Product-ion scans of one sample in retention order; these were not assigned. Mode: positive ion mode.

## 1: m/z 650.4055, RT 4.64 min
337.106[100.0]
133.082[52.2]
177.111[43.0]
647.371[42.9]
647.868[38.3]
89.054[37.0]
647.422[35.9]
648.374[31.7]
188.102[31.3]
144.074[28.8]
291.232[26.2]
407.205[24.4]
232.123[23.0]
648.414[21.3]

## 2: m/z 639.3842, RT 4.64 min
639.382[100.0]
637.403[4.2]
636.904[3.9]
177.112[3.4]
133.084[3.3]
636.367[2.5]
291.234[2.3]
89.054[2.2]
199.122[1.3]
628.390[1.3]
265.163[1.2]
144.074[1.1]
339.159[1.1]
628.888[1.1]

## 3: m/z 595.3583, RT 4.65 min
595.356[100.0]
133.083[6.2]
592.872[3.7]
593.379[3.2]
177.111[3.0]
291.229[2.4]
592.348[2.3]
199.126[1.7]
584.368[1.7]
89.055[1.7]
247.204[1.7]
221.137[1.5]
165.089[1.1]
166.087[1.0]

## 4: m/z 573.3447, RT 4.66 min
573.343[100.0]
133.082[5.9]
570.861[4.7]
571.359[3.6]
570.335[3.5]
177.109[3.0]
89.055[2.9]
562.350[2.3]
221.137[2.1]
265.164[1.9]
155.097[1.9]
562.854[1.9]
291.232[1.8]
199.125[1.8]

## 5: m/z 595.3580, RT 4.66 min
595.356[100.0]
592.877[4.8]
133.082[4.5]
593.377[3.2]
592.350[3.1]
89.056[2.9]
177.111[2.5]
221.137[2.2]
291.231[1.9]
584.365[1.5]
243.148[1.1]
188.101[1.1]
199.124[1.0]
166.089[1.0]

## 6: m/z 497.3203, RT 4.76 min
497.319[100.0]
133.082[7.1]
177.110[4.3]
495.390[4.0]
89.054[3.7]
85.096[2.9]
327.198[2.3]
494.832[2.0]
221.137[1.9]
494.308[1.9]
495.301[1.8]
188.101[1.5]
113.128[1.4]
199.125[1.2]

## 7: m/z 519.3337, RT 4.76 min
517.371[100.0]
519.333[67.2]
89.056[2.2]
133.082[2.1]

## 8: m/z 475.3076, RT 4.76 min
473.345[100.0]
475.306[60.1]
133.082[3.6]
177.109[2.7]

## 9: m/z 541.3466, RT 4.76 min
541.346[100.0]
133.084[5.6]
177.110[5.4]
89.055[4.3]
539.417[3.4]
538.868[2.1]
371.224[2.1]
538.331[2.1]
113.128[1.7]
539.374[1.7]
257.243[1.6]
221.135[1.6]
85.096[1.6]
530.361[1.5]

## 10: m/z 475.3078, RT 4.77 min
473.345[100.0]
475.307[83.6]
133.084[3.8]
472.296[3.3]
177.111[3.3]
89.055[2.7]
155.097[2.6]

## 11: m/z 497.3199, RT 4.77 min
497.319[100.0]
133.083[5.8]
177.109[3.4]
89.054[2.9]
494.310[2.7]
494.817[2.2]
495.322[1.6]
155.094[1.5]
495.398[1.3]
486.331[1.2]
85.096[1.1]
395.224[1.1]
254.143[1.0]
146.087[1.0]

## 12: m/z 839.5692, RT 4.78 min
839.570[100.0]
835.615[1.2]
836.611[0.9]
837.596[0.6]
837.534[0.6]

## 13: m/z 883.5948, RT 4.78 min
883.595[100.0]
879.634[1.1]
881.543[0.8]
880.675[0.6]
880.646[0.5]

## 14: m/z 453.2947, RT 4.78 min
453.293[100.0]
133.083[5.3]
89.054[4.2]
177.109[3.9]
450.785[2.0]
99.113[1.6]
221.138[1.5]
102.063[1.4]
450.297[1.4]
168.106[1.3]
451.370[1.0]
155.099[1.0]
113.129[1.0]
283.171[1.0]

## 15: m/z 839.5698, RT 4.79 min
839.569[100.0]
835.620[1.7]
836.617[1.2]
837.545[0.7]

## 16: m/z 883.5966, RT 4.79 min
883.595[100.0]
879.646[1.7]
880.646[1.3]
133.081[0.6]

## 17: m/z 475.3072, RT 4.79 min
475.307[100.0]
473.345[50.4]
133.083[3.8]
472.799[3.3]
177.110[2.6]
472.297[2.0]
155.096[1.7]
89.056[1.3]
85.096[1.3]
221.138[1.2]
373.211[1.0]

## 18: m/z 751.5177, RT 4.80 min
751.517[100.0]
747.563[0.7]

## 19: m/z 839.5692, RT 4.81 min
839.570[100.0]
835.615[1.4]
836.618[0.7]
133.081[0.6]

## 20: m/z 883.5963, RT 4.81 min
883.596[100.0]
879.643[1.9]
880.640[0.9]

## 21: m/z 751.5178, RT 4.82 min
751.517[100.0]

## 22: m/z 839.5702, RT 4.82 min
839.569[100.0]
835.607[1.6]
836.618[0.9]

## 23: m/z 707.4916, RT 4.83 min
707.492[100.0]

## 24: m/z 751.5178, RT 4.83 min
751.517[100.0]
747.566[0.6]

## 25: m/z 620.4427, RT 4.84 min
620.443[100.0]
540.004[4.0]
477.990[1.7]

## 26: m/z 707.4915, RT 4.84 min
707.492[100.0]
704.550[0.6]

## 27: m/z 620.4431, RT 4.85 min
620.443[100.0]
540.007[3.4]
558.013[1.7]
477.989[1.5]

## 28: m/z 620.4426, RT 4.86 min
620.443[100.0]
540.006[1.9]

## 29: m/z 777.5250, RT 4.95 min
445.234[100.0]
355.281[79.0]
446.236[26.8]
356.284[20.3]
389.170[5.3]
357.290[4.6]
315.099[2.7]

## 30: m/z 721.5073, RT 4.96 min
721.508[100.0]
719.472[2.2]
719.436[2.0]
311.261[1.7]
717.550[1.0]
445.239[1.0]
718.464[0.9]
718.545[0.8]
385.181[0.7]
331.249[0.6]
277.220[0.6]
322.239[0.6]
365.174[0.6]
309.153[0.6]

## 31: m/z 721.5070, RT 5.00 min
721.505[100.0]
719.443[1.9]
719.400[1.5]
719.489[1.5]
718.408[1.2]
718.553[0.9]
157.094[0.8]
393.230[0.7]
355.283[0.7]
686.927[0.7]
718.449[0.6]
704.029[0.6]
273.176[0.6]
391.277[0.5]

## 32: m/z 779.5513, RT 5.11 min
779.550[100.0]
777.531[9.8]
776.477[7.1]
337.112[6.5]
776.531[6.3]
775.518[4.9]
777.479[4.7]
776.944[4.3]
435.265[4.2]
177.112[4.0]
591.338[3.5]
451.266[3.1]
567.380[2.8]
338.111[2.7]

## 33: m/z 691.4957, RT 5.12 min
691.497[100.0]
689.475[4.3]
688.077[3.4]
337.105[3.2]
688.439[2.9]
331.215[2.7]
451.267[2.5]
510.411[2.4]
541.324[2.4]
153.090[2.3]
335.168[2.2]
184.069[2.1]
452.263[2.1]
378.712[2.0]

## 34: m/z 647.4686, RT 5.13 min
647.469[100.0]
337.105[64.6]
645.443[13.1]
338.105[7.1]
644.404[4.7]
644.439[4.2]
188.165[2.8]
211.148[2.7]
333.183[2.7]
123.037[2.6]
629.405[2.4]
328.176[2.2]
425.267[2.2]
120.995[2.2]

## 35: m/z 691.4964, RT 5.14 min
691.496[100.0]
689.445[4.9]
688.494[2.4]
676.759[2.0]
174.968[1.8]
469.322[1.8]
689.017[1.7]
261.104[1.6]
395.384[1.5]
235.123[1.5]
242.181[1.5]
301.290[1.5]
687.450[1.5]
688.409[1.5]

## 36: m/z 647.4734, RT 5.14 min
647.470[100.0]
337.105[29.0]
645.445[5.3]
644.515[3.6]
644.018[2.4]
644.433[2.4]
338.101[2.2]
463.512[1.8]
87.042[1.7]
481.305[1.7]
644.959[1.7]
298.175[1.6]
355.236[1.5]
436.305[1.5]

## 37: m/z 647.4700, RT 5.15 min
647.470[100.0]
337.105[42.7]
338.104[8.2]
645.447[3.4]
645.404[2.3]
644.434[2.1]
319.190[1.9]
645.901[1.9]
325.268[1.9]
645.102[1.7]
421.350[1.7]
457.371[1.7]
644.346[1.5]
265.134[1.5]

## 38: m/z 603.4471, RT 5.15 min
603.443[100.0]
601.404[4.6]
601.448[4.0]
600.405[2.1]
365.133[1.9]
300.206[1.7]
211.164[1.6]
121.062[1.6]
194.169[1.5]
578.785[1.5]
278.107[1.3]
333.152[1.3]
287.108[1.2]
331.182[1.2]

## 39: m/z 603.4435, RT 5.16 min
603.443[100.0]
601.382[6.0]
601.417[5.7]
212.133[1.7]
365.141[1.6]
558.415[1.6]
561.442[1.5]
213.752[1.4]
261.090[1.4]
395.338[1.4]
563.378[1.4]
525.245[1.3]
600.380[1.3]
213.102[1.3]

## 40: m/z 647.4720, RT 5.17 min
647.469[100.0]
337.106[38.2]
645.437[6.3]
645.395[6.0]
644.445[2.2]
457.370[2.0]
338.107[1.9]
337.050[1.8]
587.425[1.8]
403.247[1.5]
219.189[1.5]
195.102[1.4]
89.053[1.3]
611.437[1.2]

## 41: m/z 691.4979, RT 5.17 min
691.493[100.0]
689.437[6.1]
688.480[4.5]
365.130[4.4]
689.492[4.2]
399.197[3.6]
687.875[2.9]
337.092[2.6]
154.077[2.4]
530.448[2.4]
632.421[2.3]
687.726[2.2]
380.250[2.2]
159.024[2.0]

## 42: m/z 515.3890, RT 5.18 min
515.392[100.0]
513.361[13.8]
512.350[1.9]
397.274[1.7]
513.296[1.7]
455.319[1.5]
411.280[1.4]
512.384[1.4]
141.082[1.3]
513.829[1.2]
252.062[1.2]
401.304[1.2]
399.280[1.1]
407.186[1.1]

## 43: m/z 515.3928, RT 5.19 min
515.389[100.0]
513.351[13.8]
397.266[4.2]
411.276[3.4]
455.331[1.9]
471.254[1.5]
319.227[1.4]
453.330[1.4]
455.300[1.4]
277.103[1.2]
183.058[1.2]
472.316[1.2]
513.282[1.1]
512.292[1.1]

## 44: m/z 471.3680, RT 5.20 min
471.364[100.0]
469.330[6.5]
453.334[3.0]
391.344[2.3]
455.352[1.9]
271.077[1.8]
237.153[1.8]
423.322[1.6]
123.112[1.6]
239.077[1.6]
331.266[1.6]
285.240[1.5]
317.266[1.5]
468.349[1.5]

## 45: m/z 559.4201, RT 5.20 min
559.418[100.0]
557.389[6.0]
557.339[5.5]
556.392[5.3]
399.276[2.6]
557.307[2.6]
557.442[2.1]
123.035[1.8]
221.155[1.7]
370.305[1.7]
556.515[1.7]
517.320[1.6]
183.117[1.5]
477.250[1.5]

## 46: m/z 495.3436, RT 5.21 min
495.344[100.0]
493.335[41.9]
413.328[15.7]
492.347[15.7]
89.054[15.3]
133.083[12.0]
81.067[10.7]
414.330[10.7]
283.173[10.1]
477.324[10.1]
237.221[8.2]
493.413[7.4]
98.103[6.4]
478.332[6.4]

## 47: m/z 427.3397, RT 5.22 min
427.338[100.0]
151.095[15.6]
347.315[7.5]
89.053[3.4]
348.319[3.3]
425.343[2.8]
81.064[2.3]
133.082[2.3]
111.113[1.7]
283.287[1.7]
270.120[1.6]
225.163[1.5]
309.294[1.5]
355.257[1.5]

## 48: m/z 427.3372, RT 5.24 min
427.338[100.0]
347.316[16.8]
151.093[11.3]
409.348[4.5]
133.085[4.2]
425.334[4.0]
381.299[4.0]
411.359[3.5]
382.319[2.2]
173.022[1.9]
412.349[1.9]
185.140[1.8]
201.165[1.8]
137.135[1.7]

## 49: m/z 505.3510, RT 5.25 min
505.351[100.0]
502.375[9.4]
503.340[5.0]
503.380[4.5]
465.342[3.6]
337.162[2.6]
503.848[2.2]
124.075[1.9]
455.194[1.6]
418.137[1.5]
157.091[1.5]
270.190[1.5]
101.055[1.4]
171.097[1.4]

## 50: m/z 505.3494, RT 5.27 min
505.351[100.0]
503.344[8.8]
503.305[5.0]
502.364[3.7]
502.333[3.0]
465.337[2.8]
101.056[2.4]
142.119[2.4]
279.243[2.4]
503.827[2.2]
225.107[2.1]
194.124[2.1]
431.326[2.1]
335.189[2.0]

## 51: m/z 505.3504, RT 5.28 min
505.352[100.0]
502.376[12.5]
503.337[8.6]
503.367[7.5]
432.260[4.6]
133.100[3.9]
275.200[3.4]
101.058[3.1]
191.103[3.1]
351.292[3.1]
439.191[3.1]
135.072[3.0]
452.143[2.5]
503.789[2.5]

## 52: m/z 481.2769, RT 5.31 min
481.276[100.0]
443.351[36.7]
479.345[26.8]
444.357[16.1]
461.362[9.0]
283.176[7.7]
462.366[5.7]
149.128[5.5]
407.339[4.7]
301.287[4.4]
127.112[4.3]
337.232[4.3]
382.363[4.3]
141.084[4.2]

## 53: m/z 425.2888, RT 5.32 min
425.289[100.0]
411.373[10.9]
175.113[9.7]
136.125[7.5]
81.058[7.0]
423.294[6.8]
393.347[6.0]
237.183[5.4]
413.799[5.4]
375.231[5.2]
147.113[5.0]
111.117[4.9]
343.301[4.9]
149.125[4.7]

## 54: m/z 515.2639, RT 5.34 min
515.267[100.0]
513.351[41.3]
513.310[13.0]
439.283[7.8]
213.118[7.1]
435.369[6.8]
397.262[6.4]
513.400[6.4]
430.301[6.1]
513.240[6.1]
85.068[5.7]
429.296[5.7]
207.105[5.0]
498.215[5.0]

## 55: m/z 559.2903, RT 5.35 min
559.288[100.0]
557.395[10.4]
557.336[7.8]
556.399[4.4]
557.461[4.1]
235.135[3.6]
301.162[3.4]
397.300[3.0]
207.148[2.8]
538.431[2.8]
163.073[2.8]
115.071[2.6]
305.250[2.6]
499.273[2.6]

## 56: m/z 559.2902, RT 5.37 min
559.289[100.0]
556.414[4.9]
123.035[3.8]
368.299[2.9]
243.168[2.8]
557.432[2.8]
284.155[2.6]
557.349[2.5]
311.053[2.4]
373.093[2.4]
249.139[2.3]
374.296[2.3]
334.685[2.2]
227.120[2.1]

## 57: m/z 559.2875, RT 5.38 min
559.290[100.0]
557.369[13.5]
347.261[6.5]
455.394[2.6]
479.332[2.6]
479.375[2.3]
235.126[2.2]
542.393[2.2]
210.114[2.0]
453.289[2.0]
265.193[2.0]
261.267[1.9]
149.097[1.8]
556.484[1.8]

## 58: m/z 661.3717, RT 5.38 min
337.108[100.0]
347.250[19.0]
338.108[13.5]
659.453[8.9]
348.263[5.5]
659.418[5.4]
351.187[4.0]
659.507[3.4]
571.979[3.1]
658.510[3.1]
133.083[3.0]
617.396[2.7]
381.285[2.5]
505.288[2.5]

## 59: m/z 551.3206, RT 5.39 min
551.320[100.0]
549.373[9.1]
549.414[8.8]
549.296[6.9]
477.245[5.9]
261.107[2.7]
495.249[2.3]
438.184[2.2]
548.362[2.2]
449.252[2.2]
375.748[1.9]
265.213[1.9]
353.189[1.9]
511.361[1.9]

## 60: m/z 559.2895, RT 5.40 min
559.293[100.0]
557.374[18.6]
557.411[8.4]
87.039[8.2]
443.327[6.2]
479.389[6.1]
241.255[5.3]
133.081[5.0]
521.356[4.6]
480.383[4.3]
211.175[4.2]
439.331[3.9]
283.175[3.8]
204.090[3.7]

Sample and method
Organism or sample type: Homo sapiens
Instrument: maXis
Sample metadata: clinical group: healthy; material: skin
Data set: DrugMetabolism
Tags: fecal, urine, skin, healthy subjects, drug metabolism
